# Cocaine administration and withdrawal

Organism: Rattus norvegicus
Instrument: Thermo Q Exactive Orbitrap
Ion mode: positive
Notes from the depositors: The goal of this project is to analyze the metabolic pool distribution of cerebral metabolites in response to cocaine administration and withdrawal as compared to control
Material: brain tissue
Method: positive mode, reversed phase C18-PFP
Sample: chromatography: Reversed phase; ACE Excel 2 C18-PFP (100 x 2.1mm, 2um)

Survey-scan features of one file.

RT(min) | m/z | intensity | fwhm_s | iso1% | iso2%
5.97 | 882.2 | 7.0e4 | 4 | 46 | -
5.97 | 529.4 | 2.8e4 | 5 | - | -
5.98 | 408.4 | 4.2e4 | 6 | - | -
5.98 | 865.0 | 2.7e4 | 3 | - | -
5.98 | 795.3 | 2.7e4 | 5 | - | -
5.98 | 603.7 | 8.1e4 | 4 | - | -
5.98 | 825.6 | 6.7e4 | 3 | - | -
5.98 | 890.9 | 4.3e4 | 3 | 48 | -
5.98 | 459.2 | 4.2e4 | 3 | - | -
5.98 | 863.9 | 2.6e4 | 2 | - | -
5.99 | 495.4 | 1.1e5 | 3 | - | -
5.99 | 820.4 | 1.0e5 | 3 | - | -
5.99 | 409.7 | 9.9e4 | 3 | - | -
5.99 | 496.1 | 9.4e4 | 3 | - | -
5.99 | 185.1 | 9.4e4 | 4 | - | -
5.99 | 265.0 | 8.4e4 | 2 | - | -
5.99 | 604.4 | 8.4e4 | 2 | - | -
5.99 | 801.7 | 7.8e4 | 4 | - | -
5.99 | 603.3 | 7.7e4 | 3 | - | -
5.99 | 408.9 | 7.5e4 | 4 | - | -
5.99 | 439.9 | 6.6e4 | 3 | - | -
5.99 | 889.0 | 5.6e4 | 3 | 59 | -
5.99 | 895.9 | 5.5e4 | 3 | - | -
5.99 | 711.4 | 5.3e4 | 3 | - | -
5.99 | 946.6 | 5.1e4 | 2 | - | -
5.99 | 743.6 | 5.0e4 | 4 | 44 | -
5.99 | 453.3 | 4.9e4 | 6 | - | -
5.99 | 153.2 | 4.9e4 | 3 | - | -
5.99 | 680.8 | 4.4e4 | 3 | - | -
5.99 | 485.2 | 4.3e4 | 3 | - | -
5.99 | 884.5 | 3.5e4 | 3 | - | -
5.99 | 784.4 | 3.4e4 | 6 | - | -
5.99 | 852.7 | 2.9e4 | 3 | - | -
5.99 | 753.4 | 2.8e4 | 3 | - | -
5.99 | 999.2 | 2.8e4 | 3 | - | -
5.99 | 917.2 | 2.7e4 | 3 | 79 | -
5.99 | 957.0 | 2.7e4 | 4 | - | -
5.99 | 679.7 | 2.7e4 | 3 | - | -
6.00 | 688.4 | 1.1e5 | 2 | - | -
6.00 | 626.9 | 1.1e5 | 3 | - | -
6.00 | 428.5 | 9.5e4 | 3 | 32 | -
6.00 | 900.9 | 8.5e4 | 3 | - | -
6.00 | 692.2 | 8.3e4 | 12 | - | -
6.00 | 438.8 | 7.9e4 | 3 | - | -
6.00 | 801.0 | 7.3e4 | 3 | - | -
6.00 | 934.1 | 5.9e4 | 2 | 83 | -
6.00 | 681.7 | 5.2e4 | 2 | - | -
6.00 | 686.2 | 5.1e4 | 3 | - | -
6.00 | 742.4 | 5.0e4 | 3 | 51 | -
6.00 | 696.1 | 4.9e4 | 3 | 55 | -
6.00 | 800.1 | 4.6e4 | 2 | - | -
6.00 | 712.3 | 4.5e4 | 3 | - | -
6.00 | 687.3 | 4.1e4 | 4 | - | -
6.00 | 264.4 | 3.4e4 | 5 | - | -
6.00 | 762.2 | 3.2e4 | 3 | - | -
6.00 | 910.6 | 3.0e4 | 3 | - | -
6.00 | 484.3 | 2.9e4 | 13 | - | -
6.00 | 940.6 | 2.6e4 | 3 | - | -
6.01 | 507.3 | 1.1e5 | 3 | 42 | -
6.01 | 689.6 | 1.0e5 | 3 | - | -
6.01 | 510.2 | 4.4e4 | 4 | 42 | -
6.01 | 528.5 | 4.2e4 | 5 | - | -
6.01 | 527.0 | 3.3e4 | 3 | - | -
6.01 | 782.8 | 2.7e4 | 6 | 72 | -
6.01 | 288.8 | 5.5e4 | 1 | - | -
6.01 | 530.1 | 3.9e4 | 5 | - | -
6.02 | 424.3 | 3.9e4 | 4 | - | -
6.02 | 273.2 | 3.8e4 | 5 | - | -
6.02 | 320.4 | 3.4e4 | 8 | - | -
6.02 | 312.0 | 3.2e4 | 5 | - | -
6.02 | 390.9 | 3.1e4 | 4 | - | -
6.02 | 298.1 | 2.9e4 | 5 | - | -
6.02 | 596.3 | 2.9e4 | 17 | - | -
6.02 | 602.4 | 2.6e4 | 4 | - | -
6.02 | 775.0 | 2.6e4 | 2 | - | -
6.03 | 200.9 | 1.2e5 | 20 | - | -
6.03 | 300.3 | 1.0e5 | 11 | - | -
6.03 | 334.8 | 1.0e5 | 4 | - | -
6.03 | 203.1 | 8.2e4 | 5 | - | -
6.03 | 426.0 | 6.0e4 | 2 | - | -
6.03 | 96.0 | 5.5e4 | 12 | - | -
6.03 | 200.2 | 5.5e4 | 5 | - | -
6.03 | 536.2 | 4.4e4 | 4 | 39 | -
6.03 | 440.2 | 3.7e4 | 4 | - | -
6.03 | 438.3 | 3.7e4 | 2 | - | -
6.03 | 424.8 | 3.6e4 | 3 | - | -
6.03 | 565.1 | 3.3e4 | 4 | - | -
6.03 | 566.2 | 3.2e4 | 3 | - | -
6.03 | 437.3 | 3.1e4 | 4 | - | -
6.03 | 324.9 | 3.1e4 | 4 | - | -
6.03 | 421.7 | 3.0e4 | 5 | - | -
6.03 | 579.3 | 3.0e4 | 5 | - | -
6.03 | 284.8 | 2.9e4 | 7 | - | -
6.03 | 613.4 | 2.8e4 | 6 | - | -
6.03 | 174.3 | 1.1e5 | 5 | - | -
6.03 | 314.3 | 8.0e4 | 3 | - | -
6.03 | 281.9 | 6.8e4 | 3 | - | -
6.03 | 272.9 | 3.2e4 | 3 | - | -
6.03 | 552.3 | 3.1e4 | 6 | - | -
6.03 | 563.5 | 3.0e4 | 4 | - | -
6.04 | 314.6 | 1.2e5 | 3 | - | -
6.04 | 262.8 | 1.1e5 | 2 | - | -
6.04 | 251.1 | 7.8e4 | 17 | - | -
6.04 | 274.1 | 7.5e4 | 4 | - | -
6.04 | 242.9 | 6.0e4 | 5 | - | -
6.04 | 300.9 | 5.9e4 | 4 | - | -
6.04 | 313.0 | 5.7e4 | 4 | - | -
6.04 | 302.8 | 4.9e4 | 4 | - | -
6.04 | 286.9 | 4.8e4 | 4 | - | -
6.04 | 160.3 | 4.4e4 | 13 | - | -
6.04 | 356.5 | 4.3e4 | 3 | 35 | -
6.04 | 218.3 | 4.2e4 | 3 | - | -
6.04 | 299.1 | 3.8e4 | 7 | - | -
6.04 | 577.6 | 3.6e4 | 4 | - | -
6.04 | 272.1 | 3.5e4 | 6 | - | -
6.04 | 296.2 | 3.5e4 | 3 | - | -
6.04 | 316.9 | 3.5e4 | 4 | - | -
6.04 | 538.0 | 3.4e4 | 3 | - | -
6.04 | 191.2 | 3.4e4 | 11 | - | -
6.04 | 322.6 | 3.4e4 | 5 | - | -
6.04 | 318.8 | 3.2e4 | 5 | - | -
6.04 | 278.6 | 3.2e4 | 5 | - | -
6.04 | 260.0 | 3.0e4 | 6 | - | -
6.04 | 318.0 | 2.8e4 | 6 | - | -
6.04 | 436.3 | 2.6e4 | 4 | - | -
6.04 | 336.8 | 2.6e4 | 3 | - | -
6.05 | 274.7 | 9.5e4 | 4 | 28 | -
6.05 | 256.1 | 6.4e4 | 5 | - | -
6.05 | 271.0 | 4.7e4 | 7 | - | -
6.05 | 249.0 | 4.1e4 | 3 | - | -
6.05 | 315.9 | 3.8e4 | 4 | - | -
6.05 | 305.0 | 3.3e4 | 3 | - | -
6.05 | 354.5 | 3.0e4 | 3 | - | -
6.05 | 260.8 | 3.0e4 | 3 | - | -
6.05 | 599.4 | 2.9e4 | 15 | - | -
6.05 | 682.3 | 2.7e4 | 13 | - | -
6.05 | 609.3 | 8.7e4 | 14 | - | -
6.05 | 234.0 | 5.3e4 | 22 | - | -
6.05 | 287.7 | 4.0e4 | 6 | - | -
6.05 | 195.1 | 2.6e4 | 7 | - | -
6.06 | 610.3 | 6.9e4 | 15 | - | -
6.06 | 665.7 | 6.9e4 | 2 | - | -
6.06 | 821.5 | 2.7e4 | 3 | - | -
6.08 | 268.1 | 6.0e4 | 4 | - | -
6.10 | 605.8 | 3.2e4 | 5 | - | -
6.10 | 376.1 | 2.8e4 | 13 | - | -
6.10 | 766.3 | 2.6e4 | 4 | - | -
6.11 | 728.2 | 4.5e4 | 5 | - | -
6.11 | 729.3 | 3.5e4 | 5 | - | -
6.12 | 607.6 | 5.6e4 | 9 | - | -
6.12 | 394.4 | 3.0e4 | 7 | - | -
6.12 | 273.0 | 2.9e4 | 7 | - | -
6.13 | 871.9 | 6.1e4 | 9 | - | -
6.13 | 592.3 | 3.5e4 | 8 | - | -
6.13 | 660.3 | 3.3e4 | 6 | 68 | -
6.13 | 639.4 | 6.7e4 | 2 | - | -
6.13 | 412.3 | 5.6e4 | 2 | - | -
6.13 | 368.7 | 5.6e4 | 5 | - | -
6.13 | 669.1 | 3.9e4 | 13 | 61 | -
6.13 | 643.1 | 3.1e4 | 13 | - | -
6.13 | 662.5 | 3.0e4 | 3 | 66 | -
6.13 | 566.5 | 2.9e4 | 3 | - | -
6.14 | 689.5 | 8.8e4 | 8 | - | -
6.14 | 393.2 | 4.9e4 | 3 | - | -
6.14 | 591.4 | 4.8e4 | 8 | - | -
6.14 | 415.0 | 4.2e4 | 3 | - | -
6.14 | 402.2 | 4.0e4 | 4 | - | -
6.14 | 401.3 | 4.0e4 | 6 | - | -
6.14 | 413.1 | 4.0e4 | 4 | - | -
6.14 | 829.6 | 3.1e4 | 5 | 62 | -
6.14 | 992.5 | 2.6e4 | 7 | - | -
6.15 | 896.5 | 1.2e5 | 14 | 67 | -
6.15 | 489.3 | 3.7e4 | 3 | - | -
6.15 | 922.5 | 3.6e4 | 13 | - | -
6.15 | 329.0 | 3.3e4 | 4 | - | -
6.15 | 654.3 | 2.6e4 | 11 | - | -
6.16 | 689.2 | 4.1e4 | 8 | - | -
6.16 | 315.1 | 4.1e4 | 6 | - | -
6.16 | 928.1 | 2.8e4 | 3 | - | -
6.17 | 338.4 | 8.1e4 | 3 | 31 | -
6.17 | 254.2 | 4.5e4 | 9 | - | -
6.18 | 602.3 | 3.1e4 | 14 | - | -
6.19 | 268.1 | 7.0e4 | 8 | - | -
6.20 | 668.2 | 7.2e4 | 12 | - | -
6.20 | 642.1 | 4.8e4 | 15 | - | -
6.20 | 591.3 | 3.7e4 | 5 | - | -
6.21 | 636.3 | 4.2e4 | 6 | 65 | -
6.21 | 603.4 | 2.9e4 | 14 | - | -
6.22 | 314.2 | 9.2e4 | 5 | - | -
6.22 | 281.3 | 4.5e4 | 3 | - | -
6.22 | 423.1 | 3.4e4 | 7 | - | -
6.22 | 283.9 | 3.4e4 | 6 | - | -
6.22 | 192.1 | 3.4e4 | 20 | - | -
6.23 | 282.0 | 7.4e4 | 5 | - | -
6.23 | 368.7 | 3.9e4 | 3 | - | -
6.23 | 606.4 | 3.9e4 | 14 | - | -
6.23 | 612.3 | 3.1e4 | 13 | - | -
6.23 | 235.1 | 2.8e4 | 18 | - | -
6.23 | 232.1 | 2.7e4 | 11 | - | -
6.24 | 658.2 | 1.1e5 | 4 | 49 | -
